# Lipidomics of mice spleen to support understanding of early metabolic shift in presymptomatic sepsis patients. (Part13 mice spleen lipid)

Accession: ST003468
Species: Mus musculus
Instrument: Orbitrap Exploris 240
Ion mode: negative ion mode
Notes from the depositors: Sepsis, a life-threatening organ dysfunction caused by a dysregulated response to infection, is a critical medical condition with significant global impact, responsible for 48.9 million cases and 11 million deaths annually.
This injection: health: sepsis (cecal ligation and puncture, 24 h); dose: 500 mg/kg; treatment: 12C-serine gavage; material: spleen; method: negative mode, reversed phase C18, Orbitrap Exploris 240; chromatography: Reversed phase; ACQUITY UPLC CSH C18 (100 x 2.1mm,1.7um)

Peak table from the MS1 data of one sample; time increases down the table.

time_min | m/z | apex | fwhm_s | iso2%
6.42 | 868.188 | 4.8e5 | 7 | -
6.42 | 994.048 | 4.8e5 | 11 | -
6.42 | 1104.067 | 4.0e5 | 6 | 42
6.42 | 712.492 | 3.5e5 | 7 | -
6.42 | 784.512 | 3.5e5 | 8 | 19
6.42 | 996.045 | 3.3e5 | 9 | -
6.42 | 952.179 | 2.9e5 | 7 | -
6.43 | 210.950 | 3.8e5 | 8 | -
6.43 | 1083.146 | 3.8e5 | 5 | 80
6.43 | 870.185 | 3.7e5 | 9 | 35
6.43 | 256.955 | 3.2e5 | 9 | -
6.44 | 873.160 | 2.9e5 | 7 | -
6.45 | 219.845 | 3.9e5 | 6 | -
6.45 | 769.148 | 3.3e5 | 4 | -
6.45 | 780.042 | 3.0e5 | 4 | -
6.45 | 788.073 | 2.6e5 | 6 | -
6.46 | 945.020 | 6.6e5 | 11 | -
6.46 | 892.085 | 3.3e5 | 5 | 89
6.46 | 288.936 | 2.6e5 | 9 | -
6.51 | 863.163 | 2.2e6 | 6 | 63
6.51 | 814.031 | 1.2e6 | 7 | -
6.51 | 750.164 | 8.7e5 | 10 | -
6.51 | 941.161 | 7.4e5 | 5 | -
6.51 | 804.141 | 7.1e5 | 5 | -
6.51 | 844.147 | 5.5e5 | 3 | -
6.52 | 775.065 | 1.9e6 | 8 | -
6.52 | 834.116 | 6.9e5 | 3 | -
6.53 | 773.068 | 2.0e6 | 9 | -
6.53 | 868.047 | 1.2e6 | 8 | -
6.53 | 841.072 | 9.3e5 | 7 | -
6.53 | 869.554 | 8.7e5 | 6 | -
6.53 | 870.045 | 8.5e5 | 4 | -
6.54 | 611.131 | 2.6e6 | 7 | -
6.54 | 594.042 | 2.2e6 | 3 | -
6.54 | 304.914 | 1.7e6 | 41 | -
6.54 | 773.533 | 1.1e6 | 7 | -
6.54 | 1420.261 | 1.0e6 | 6 | -
6.54 | 833.041 | 8.0e5 | 6 | -
6.54 | 461.115 | 7.4e5 | 3 | -
6.54 | 842.146 | 6.6e5 | 5 | -
6.54 | 806.041 | 6.2e5 | 7 | -
6.54 | 783.101 | 5.9e5 | 8 | -
6.55 | 755.174 | 2.5e6 | 10 | -
6.55 | 762.506 | 2.2e6 | 7 | -
6.55 | 567.089 | 2.1e6 | 7 | -
6.55 | 751.158 | 2.1e6 | 7 | 43
6.55 | 756.174 | 1.9e6 | 9 | -
6.55 | 568.088 | 1.4e6 | 6 | -
6.55 | 831.043 | 9.8e5 | 4 | -
6.55 | 773.143 | 7.7e5 | 8 | -
6.55 | 690.168 | 7.0e5 | 7 | -
6.55 | 826.101 | 6.6e5 | 11 | -
6.55 | 227.491 | 5.5e5 | 3 | -
6.56 | 524.080 | 1.9e6 | 3 | -
6.56 | 203.074 | 1.5e6 | 7 | -
6.56 | 768.134 | 8.2e5 | 7 | -
6.56 | 876.573 | 7.0e5 | 4 | -
6.57 | 662.109 | 2.4e6 | 6 | 30
6.57 | 774.069 | 1.1e6 | 9 | -
6.57 | 201.071 | 1.1e6 | 5 | -
6.57 | 613.130 | 1.1e6 | 5 | -
6.57 | 771.144 | 9.6e5 | 6 | -
6.57 | 816.071 | 9.4e5 | 10 | -
6.57 | 569.087 | 8.7e5 | 6 | -
6.57 | 767.131 | 5.9e5 | 8 | -
6.57 | 781.068 | 5.7e5 | 8 | -
6.58 | 724.143 | 2.2e6 | 9 | -
6.58 | 593.220 | 1.9e6 | 5 | -
6.58 | 740.546 | 1.9e6 | 7 | -
6.58 | 644.125 | 9.9e5 | 6 | -
6.58 | 1424.261 | 9.6e5 | 7 | -
6.58 | 869.047 | 8.0e5 | 9 | -
6.58 | 878.076 | 7.6e5 | 10 | -
6.58 | 227.495 | 5.5e5 | 8 | -
6.59 | 600.117 | 1.9e6 | 6 | -
6.59 | 832.091 | 1.0e6 | 11 | -
6.59 | 843.148 | 6.2e5 | 10 | -
6.59 | 819.140 | 6.1e5 | 4 | -
6.61 | 850.112 | 8.7e5 | 6 | -
6.61 | 842.147 | 5.3e5 | 3 | -
6.62 | 207.837 | 3.4e5 | 7 | -
6.64 | 821.116 | 3.8e5 | 5 | -
6.65 | 849.110 | 1.0e6 | 7 | -
6.65 | 297.153 | 3.0e5 | 7 | -
6.65 | 502.859 | 3.0e5 | 3 | -
6.66 | 550.183 | 2.6e6 | 6 | 13
6.66 | 600.225 | 1.5e6 | 5 | -
6.66 | 215.868 | 8.8e5 | 6 | -
6.66 | 569.195 | 7.4e5 | 5 | 74
6.66 | 544.194 | 5.9e5 | 5 | -
6.66 | 440.889 | 4.4e5 | 6 | -
6.66 | 599.228 | 4.3e5 | 4 | -
6.66 | 288.936 | 4.3e5 | 7 | -
6.66 | 560.213 | 4.0e5 | 5 | -
6.66 | 485.273 | 3.4e5 | 3 | -
6.66 | 566.248 | 3.2e5 | 4 | -
6.66 | 248.960 | 3.1e5 | 6 | -
6.66 | 372.901 | 3.0e5 | 6 | -
6.67 | 602.222 | 1.1e6 | 5 | 22
6.67 | 610.254 | 6.5e5 | 5 | 42
